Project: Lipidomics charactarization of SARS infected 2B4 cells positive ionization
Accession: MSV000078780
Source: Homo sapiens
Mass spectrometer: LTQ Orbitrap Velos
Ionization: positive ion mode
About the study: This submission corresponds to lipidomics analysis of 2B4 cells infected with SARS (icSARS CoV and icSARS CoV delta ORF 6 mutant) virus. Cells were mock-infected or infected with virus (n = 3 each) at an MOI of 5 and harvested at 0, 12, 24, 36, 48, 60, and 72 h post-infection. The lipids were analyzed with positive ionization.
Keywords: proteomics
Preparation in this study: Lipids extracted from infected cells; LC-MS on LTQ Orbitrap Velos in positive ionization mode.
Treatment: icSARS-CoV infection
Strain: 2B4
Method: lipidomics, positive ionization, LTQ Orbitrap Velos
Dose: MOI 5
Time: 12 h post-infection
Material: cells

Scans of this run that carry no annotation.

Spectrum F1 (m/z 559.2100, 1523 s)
vs > 70 % | 542.1445
m 10–30 % | 503.3017; 541.2498
w ≤ 10 % | 183.1741; 271.2997; 341.0199; 342.0638; 447.2270

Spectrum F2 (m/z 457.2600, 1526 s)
vs > 70 % | 401.2193
s 30–70 % | 357.2182; 439.2297
m 10–30 % | 301.1396
w ≤ 10 % | 345.1140; 355.2152; 371.1654; 373.1645; 383.1642; 397.2688; 421.2545

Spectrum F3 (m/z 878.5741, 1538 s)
vs > 70 % | 860.5776
s 30–70 % | 861.4889; 878.5804
m 10–30 % | 568.3431; 579.6055; 618.4408; 693.4095; 791.5192; 834.6726; 843.6175
w ≤ 10 % | 183.9553; 594.4706; 605.5909; 818.5867; 822.3385; 832.4888; 844.5281; 862.7120

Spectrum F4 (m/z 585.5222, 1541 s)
vs > 70 % | 269.1895
s 30–70 % | 297.1267; 298.1373
m 10–30 % | 203.1160; 225.1977; 271.1974; 281.2089; 287.1949; 299.2420; 353.3697; 567.3691
w ≤ 10 % | 157.0857; 171.0760; 185.0934; 201.1259; 213.1577; 241.1313; 529.3475

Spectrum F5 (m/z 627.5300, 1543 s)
vs > 70 % | 341.2869
m 10–30 % | 339.2751; 342.2650; 343.2823; 345.2690; 610.4586
w ≤ 10 % | 201.1156; 203.1192; 265.2252; 269.1900; 271.2168; 289.2340; 313.2217; 321.2635; 340.2879; 553.4519; 571.3620; 609.3910

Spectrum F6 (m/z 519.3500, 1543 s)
vs > 70 % | 462.3108; 463.2650
m 10–30 % | 444.2788; 461.3403
w ≤ 10 % | 388.2044; 406.2245; 407.2085; 443.2799; 445.2895; 463.9083; 500.3451; 501.3736

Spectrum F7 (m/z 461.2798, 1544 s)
vs > 70 % | 405.1913
m 10–30 % | 387.1916; 443.2628
w ≤ 10 % | 331.1355; 355.1701; 425.2837

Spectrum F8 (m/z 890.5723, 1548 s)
vs > 70 % | 872.5763
s 30–70 % | 286.8551; 705.6257; 855.5829
m 10–30 % | 505.2285; 506.2173; 609.5166; 628.6213; 629.6307; 630.6662; 631.5889; 818.5469; 834.6417; 861.6810; 873.5875
w ≤ 10 % | 282.9635; 854.7580; 862.6186

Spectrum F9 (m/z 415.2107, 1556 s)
vs > 70 % | 119.0466
m 10–30 % | 295.0888
w ≤ 10 % | 91.0684; 126.9817; 133.0184; 247.0579; 277.0736; 279.0833; 359.2076; 397.2673

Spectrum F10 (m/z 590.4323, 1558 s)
vs > 70 % | 573.3975
s 30–70 % | 313.3116; 476.3134
m 10–30 % | 303.2012; 314.2564; 420.2625; 449.3890; 572.4684
w ≤ 10 % | 251.2007; 263.2104; 265.2022; 319.2425; 327.2743; 328.3218; 475.3292; 530.3572; 534.4242; 555.3107

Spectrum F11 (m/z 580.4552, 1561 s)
vs > 70 % | 270.2445
m 10–30 % | 562.4704
w ≤ 10 % | 271.2409; 337.1864; 371.0081; 563.4042

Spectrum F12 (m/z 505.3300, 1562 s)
vs > 70 % | 348.1796; 349.1821; 393.2087
s 30–70 % | 392.2051; 449.2710; 469.2599
m 10–30 % | 291.1134; 292.1169; 293.1194; 347.1777; 387.2362; 405.2468; 443.2970
w ≤ 10 % | 386.2357; 391.2011; 404.2423; 433.2864; 505.3336

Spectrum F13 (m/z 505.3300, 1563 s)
vs > 70 % | 449.2670
m 10–30 % | 448.2798; 469.2533
w ≤ 10 % | 392.1894; 393.1898; 461.3729

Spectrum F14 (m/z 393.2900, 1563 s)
vs > 70 % | 280.1057; 281.0920; 337.1993
s 30–70 % | 113.0598; 148.9636; 149.9160; 150.9477; 375.2341
m 10–30 % | 114.0994; 169.0000; 262.1378; 263.1041; 279.0788; 349.1588; 365.3799
w ≤ 10 % | 167.0522; 168.0237; 261.1866

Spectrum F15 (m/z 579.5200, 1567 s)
vs > 70 % | 270.2762
s 30–70 % | 562.4878
w ≤ 10 % | 237.1828; 239.2053; 240.1954; 265.2319; 266.2363; 267.2501; 337.2031

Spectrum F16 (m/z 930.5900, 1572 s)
vs > 70 % | 912.6572
s 30–70 % | 874.5721
m 10–30 % | 817.4747; 886.5582; 913.6681; 924.7953
w ≤ 10 % | 286.9758; 309.2433; 474.6780; 577.5745; 646.5727; 654.4937; 713.5327; 771.5629; 789.7385; 818.4479; 838.3687; 896.1686

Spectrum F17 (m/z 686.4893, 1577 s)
vs > 70 % | 228.1298
s 30–70 % | 669.4722
m 10–30 % | 403.1869; 459.2614
w ≤ 10 % | 175.0481; 193.0842; 211.0959; 347.1314; 613.3771; 630.3621; 668.4594

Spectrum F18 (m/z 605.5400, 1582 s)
vs > 70 % | 265.2290
s 30–70 % | 266.2384
m 10–30 % | 247.2099; 248.1965; 267.2421; 321.2686; 322.2707; 530.5381; 531.5308; 587.4628
w ≤ 10 % | 135.0658; 149.0741; 151.0695; 163.1052; 165.1192; 249.3081; 323.2557; 549.4455

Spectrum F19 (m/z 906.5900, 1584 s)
vs > 70 % | 888.6313; 889.6948
s 30–70 % | 535.3846; 755.6780; 777.3958; 860.6797; 870.6656
m 10–30 % | 522.3443; 594.5160; 627.7391; 641.2427; 646.6972; 721.4441; 722.3212; 815.6896; 817.7318; 819.7259; 830.7035

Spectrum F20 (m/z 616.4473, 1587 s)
vs > 70 % | 598.5104
s 30–70 % | 327.2462; 345.3105; 599.4209; 607.6110
m 10–30 % | 253.2537; 285.2697; 289.2702; 313.2448; 328.3884; 341.3357; 346.2912; 359.3311; 460.3036; 529.4167; 560.4132; 581.3992; 597.7209

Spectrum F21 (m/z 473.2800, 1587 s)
vs > 70 % | 417.2179
s 30–70 % | 361.1556
m 10–30 % | 427.3174
w ≤ 10 % | 211.0514; 305.0929; 373.2704; 435.2799; 473.2823

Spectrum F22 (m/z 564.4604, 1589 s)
vs > 70 % | 270.2642
s 30–70 % | 546.4840
m 10–30 % | 321.1897
w ≤ 10 % | 271.1595; 547.4427

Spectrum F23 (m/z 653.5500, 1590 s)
vs > 70 % | 341.2663; 367.2845
s 30–70 % | 369.2437; 653.5553
m 10–30 % | 144.9967; 159.0331; 171.0478; 173.0704; 183.0555; 185.0558; 199.0980; 201.0761; 213.1046; 267.2753; 313.2185; 342.2760; 597.3680; 635.4891

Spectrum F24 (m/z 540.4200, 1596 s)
vs > 70 % | 270.2784; 540.4189
s 30–70 % | 484.3621
m 10–30 % | 271.2819; 521.4377; 522.4056
w ≤ 10 % | 195.1377; 272.2843; 281.1735; 288.2888; 295.1905; 296.1943; 339.2345; 344.2787; 357.2446; 358.2216; 466.3508; 522.4580

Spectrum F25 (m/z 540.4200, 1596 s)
vs > 70 % | 270.2516; 484.3796; 522.4205
s 30–70 % | 521.4773
m 10–30 % | 271.2444; 288.2423; 344.2555; 523.4063
w ≤ 10 % | 272.2731; 281.1261; 289.2344; 296.1593; 297.1444; 298.2693; 316.2874; 358.2232; 466.3533; 496.4944

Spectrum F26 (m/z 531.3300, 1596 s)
vs > 70 % | 418.2207; 457.2855
s 30–70 % | 325.1555; 401.2229; 419.1896; 419.2318; 475.2520
m 10–30 % | 119.0852; 269.0933; 362.1585; 417.2174; 474.2830; 475.3107; 513.3486
w ≤ 10 % | 213.0303; 345.1606; 361.1554; 363.1637

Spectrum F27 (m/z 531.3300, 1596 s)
vs > 70 % | 475.2864; 513.3468
s 30–70 % | 474.3188
w ≤ 10 % | 325.1583; 418.2322; 419.2072; 457.2990; 473.3300; 514.0559

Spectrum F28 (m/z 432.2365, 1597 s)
vs > 70 % | 299.3131; 376.2474
s 30–70 % | 98.9842; 298.3097; 311.2937; 375.2430
m 10–30 % | 159.1016; 174.1484; 175.1520; 289.2924; 312.2968
w ≤ 10 % | 208.9530; 225.0657; 288.2871; 300.3148; 316.3208; 317.3256; 376.3217

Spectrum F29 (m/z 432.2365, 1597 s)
vs > 70 % | 299.2862; 375.2102; 376.2232; 415.1985
s 30–70 % | 311.2568; 414.2725
m 10–30 % | 289.2408; 298.2594; 300.2766; 312.2677; 320.7707; 322.8734; 326.2694; 396.2713; 397.2405; 413.3577
w ≤ 10 % | 268.1952; 288.3350

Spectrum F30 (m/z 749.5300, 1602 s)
vs > 70 % | 719.4401; 731.5153
s 30–70 % | 184.0090; 564.5128
m 10–30 % | 550.4770; 577.6000; 651.5190; 713.3954; 732.5004
w ≤ 10 % | 185.0913; 253.1174; 364.3534; 365.2313; 534.4213; 563.5311; 632.4961; 661.6449; 714.4518

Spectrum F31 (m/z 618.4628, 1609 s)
vs > 70 % | 600.4778
s 30–70 % | 531.3512; 601.4233
m 10–30 % | 545.4520; 583.3888
w ≤ 10 % | 337.1946; 341.3876; 363.1813; 455.3849; 476.3215; 489.3640; 520.4908; 543.1300; 544.5208; 562.2728; 572.5499; 582.5023; 599.8254

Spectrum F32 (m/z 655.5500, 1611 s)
vs > 70 % | 341.2920; 342.2807; 369.2688; 370.2759
s 30–70 % | 145.0446; 159.0668; 171.0632; 185.1110; 199.1337; 201.1306; 213.1170; 267.2265; 371.2726; 521.3770; 599.3633
m 10–30 % | 268.2142; 314.2178; 637.4838

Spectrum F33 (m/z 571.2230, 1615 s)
vs > 70 % | 554.0360
m 10–30 % | 197.1279; 339.9898; 515.3145
w ≤ 10 % | 298.3039; 311.2283; 514.4102; 535.3564; 552.4972; 554.7602; 562.9161

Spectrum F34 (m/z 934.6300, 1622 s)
vs > 70 % | 674.6224
m 10–30 % | 282.9504; 673.6373; 916.7435
w ≤ 10 % | 605.6485; 650.4887; 651.5735; 652.5776; 675.6764; 676.5774; 692.5569; 749.5700; 815.5443; 878.6779; 898.5950; 905.5733; 906.8123; 917.5509

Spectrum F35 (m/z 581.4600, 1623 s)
vs > 70 % | 270.2294
s 30–70 % | 271.2216; 548.4729; 563.4440; 581.4523
m 10–30 % | 525.2607; 562.4603
w ≤ 10 % | 259.1065; 337.1686; 338.1707; 354.2830; 378.2263; 379.2428; 517.4399; 547.5015; 564.3934

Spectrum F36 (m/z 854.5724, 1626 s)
vs > 70 % | 655.5791
s 30–70 % | 836.6064; 837.5269
m 10–30 % | 183.9365; 259.1570; 544.2997; 628.6424; 669.5837; 794.5404; 818.5209; 819.6445; 835.8250
w ≤ 10 % | 579.5208; 627.5923; 754.5666; 756.5436; 795.6340; 796.5886

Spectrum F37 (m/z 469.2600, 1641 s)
vs > 70 % | 433.2824
s 30–70 % | 399.1701
w ≤ 10 % | 413.2341; 451.3101

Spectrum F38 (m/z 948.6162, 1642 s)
vs > 70 % | 819.5635
s 30–70 % | 875.4689; 930.7351; 931.6629
m 10–30 % | 527.3535; 629.6635; 763.4068; 801.4435; 857.6271; 913.7324
w ≤ 10 % | 545.2903; 651.4660; 653.6363; 674.6698; 689.4920; 876.4435; 892.6185; 912.6815

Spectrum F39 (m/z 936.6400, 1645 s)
vs > 70 % | 751.3962
s 30–70 % | 676.5225; 733.4025; 750.4346; 807.4432
m 10–30 % | 282.9324; 694.3814; 695.3362; 732.3876; 749.4807; 789.4792; 806.3930; 845.5803; 901.6865
w ≤ 10 % | 654.6287; 675.5359; 693.5019; 863.6028

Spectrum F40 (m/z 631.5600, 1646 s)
vs > 70 % | 345.2672; 346.2668
m 10–30 % | 163.0909; 164.0831; 175.0895; 189.1068; 267.2362; 268.2290; 271.2033; 272.2117; 289.2126; 290.2330; 328.2544; 341.2924; 342.3013; 347.2783; 556.5387; 574.5598

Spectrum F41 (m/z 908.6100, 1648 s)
vs > 70 % | 648.3625; 650.5446
s 30–70 % | 879.5652; 890.5491
m 10–30 % | 281.0332; 283.0295; 628.5193; 649.4489; 712.6602; 723.6055; 878.6077; 891.5747
w ≤ 10 % | 849.7133; 852.6448; 872.8507; 873.6524; 892.2065; 900.0041

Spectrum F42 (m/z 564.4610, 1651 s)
vs > 70 % | 270.2392
s 30–70 % | 546.4564
m 10–30 % | 321.1879
w ≤ 10 % | 231.0549; 232.1458; 249.1452; 250.1400; 271.2626; 332.2704; 382.2372; 398.2133; 457.2545; 458.2001; 508.4237; 547.4458

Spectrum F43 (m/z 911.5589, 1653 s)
vs > 70 % | 651.5323
s 30–70 % | 282.9593
m 10–30 % | 629.5759
w ≤ 10 % | 627.3242; 649.5421; 650.5332; 652.1741; 669.5419

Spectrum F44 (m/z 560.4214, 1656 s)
vs > 70 % | 504.3445; 542.4413
s 30–70 % | 543.4093
m 10–30 % | 251.1658; 500.4150; 514.3445; 524.3459; 525.3929
w ≤ 10 % | 239.2009; 301.2318; 304.2259; 486.3623; 503.2966; 518.4149; 522.4404; 530.4545; 551.2865; 552.0229

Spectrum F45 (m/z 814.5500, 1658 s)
vs > 70 % | 629.5375
m 10–30 % | 627.5482; 628.5671
w ≤ 10 % | 183.9820; 594.3918; 603.5262; 630.1724; 796.5607

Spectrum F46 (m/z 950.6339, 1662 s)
vs > 70 % | 709.2831; 765.3573
s 30–70 % | 653.2457
m 10–30 % | 691.2216; 747.4277; 821.3670
w ≤ 10 % | 527.2923; 543.2855; 597.1880; 635.3932; 709.9178; 766.0458; 803.5156; 859.5239; 877.4446; 932.5929

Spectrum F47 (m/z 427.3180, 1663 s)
vs > 70 % | 327.2217; 427.3219
m 10–30 % | 371.2411; 397.2972; 409.3217
w ≤ 10 % | 345.2320; 353.2093; 381.3221

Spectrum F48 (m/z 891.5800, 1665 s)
vs > 70 % | 631.5704
s 30–70 % | 630.5678; 873.5388
m 10–30 % | 539.2321; 629.5695; 831.5237; 862.5241; 874.6386
w ≤ 10 % | 505.3122; 507.2491; 607.3669; 609.5373; 611.4348; 649.6241; 706.6076; 819.6217; 848.9548; 855.6411

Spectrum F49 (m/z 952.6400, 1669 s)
vs > 70 % | 711.3471; 767.4109
s 30–70 % | 710.3989; 766.4379
m 10–30 % | 654.2973; 655.2938; 692.5315; 709.5937; 748.4697; 749.4477; 765.4586; 805.5807; 823.5545
w ≤ 10 % | 598.3470; 653.3653; 693.4054; 861.6511; 934.6516

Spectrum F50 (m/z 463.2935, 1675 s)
vs > 70 % | 463.2944
s 30–70 % | 363.2057
m 10–30 % | 427.3195
w ≤ 10 % | 113.1280; 120.0858; 132.8536; 214.8391; 367.0204

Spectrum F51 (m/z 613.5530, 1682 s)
vs > 70 % | 269.1933; 327.2512
s 30–70 % | 203.1162; 557.2977; 595.3565
m 10–30 % | 171.0744; 199.0924; 271.1901; 287.2043; 309.2532; 343.2095; 381.3773; 596.2979
w ≤ 10 % | 157.0230; 185.0804; 187.0657; 253.3087; 291.2940

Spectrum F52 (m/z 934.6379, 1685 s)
vs > 70 % | 749.3806
s 30–70 % | 693.3508
m 10–30 % | 674.6067; 731.4437; 787.4982; 805.4057; 899.7244
w ≤ 10 % | 286.9579; 527.3898; 583.4474; 637.2056; 675.4126; 750.1210; 843.5649; 861.4560; 916.7074

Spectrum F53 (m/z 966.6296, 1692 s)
vs > 70 % | 725.2963; 781.3464
s 30–70 % | 669.2446
m 10–30 % | 613.2404; 763.4493
w ≤ 10 % | 543.2775; 707.4055; 726.0489; 819.6041; 837.5655; 931.7125; 948.6287; 949.6700

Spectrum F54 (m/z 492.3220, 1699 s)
vs > 70 % | 475.3142
s 30–70 % | 436.2561; 474.3936
m 10–30 % | 239.1046; 286.2434
w ≤ 10 % | 133.0992; 177.1069; 210.1043; 240.1012; 270.3116; 288.3063; 298.3275; 342.3896; 386.3632; 419.3229; 435.2801; 448.4849; 473.4932

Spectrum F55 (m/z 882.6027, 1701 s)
vs > 70 % | 864.6291
s 30–70 % | 622.5029; 627.5759; 795.5290
m 10–30 % | 184.0431; 283.0460; 544.3399; 621.5969; 683.6213; 836.6113; 846.6896; 847.6000; 863.9959; 865.6127
w ≤ 10 % | 697.5377; 781.5947; 784.5471; 796.6627

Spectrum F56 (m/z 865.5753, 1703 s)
vs > 70 % | 680.6030; 847.5995
s 30–70 % | 654.5863
m 10–30 % | 491.4255; 605.5982; 653.7090; 829.5566; 848.6748
w ≤ 10 % | 184.0610; 649.5353; 652.6052; 655.5834; 666.5857; 679.6535; 806.3878; 819.6110; 821.6402; 830.5408

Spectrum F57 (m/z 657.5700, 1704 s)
vs > 70 % | 372.2594
s 30–70 % | 203.1140; 341.2733; 342.2651; 371.2508; 639.4954; 657.5635
m 10–30 % | 201.0714; 204.0861; 215.1087; 267.1959; 268.1944; 297.1740; 298.1761; 316.2388; 373.2642; 582.5505; 640.4435

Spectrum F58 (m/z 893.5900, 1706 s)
vs > 70 % | 708.3813; 764.4715
s 30–70 % | 746.4689; 820.4870
m 10–30 % | 501.2559; 502.2603; 540.3194; 557.3543; 558.2582; 633.5172; 651.3159; 652.3031; 690.4033; 707.5015; 763.5795; 802.5698; 858.5607; 875.5900

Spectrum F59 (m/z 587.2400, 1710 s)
vs > 70 % | 570.2199
m 10–30 % | 211.1796; 342.0134; 569.6013
w ≤ 10 % | 212.2572; 213.2509; 340.0030; 341.0744; 531.4105; 568.5609

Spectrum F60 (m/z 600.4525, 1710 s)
vs > 70 % | 313.2585; 314.2577; 544.3988
s 30–70 % | 582.4717; 583.4620
m 10–30 % | 263.1914; 270.2285; 543.4086
w ≤ 10 % | 203.1691; 269.2140; 288.3377; 316.3036; 341.3020; 453.4366; 488.3770; 499.5026; 565.4529; 581.6396
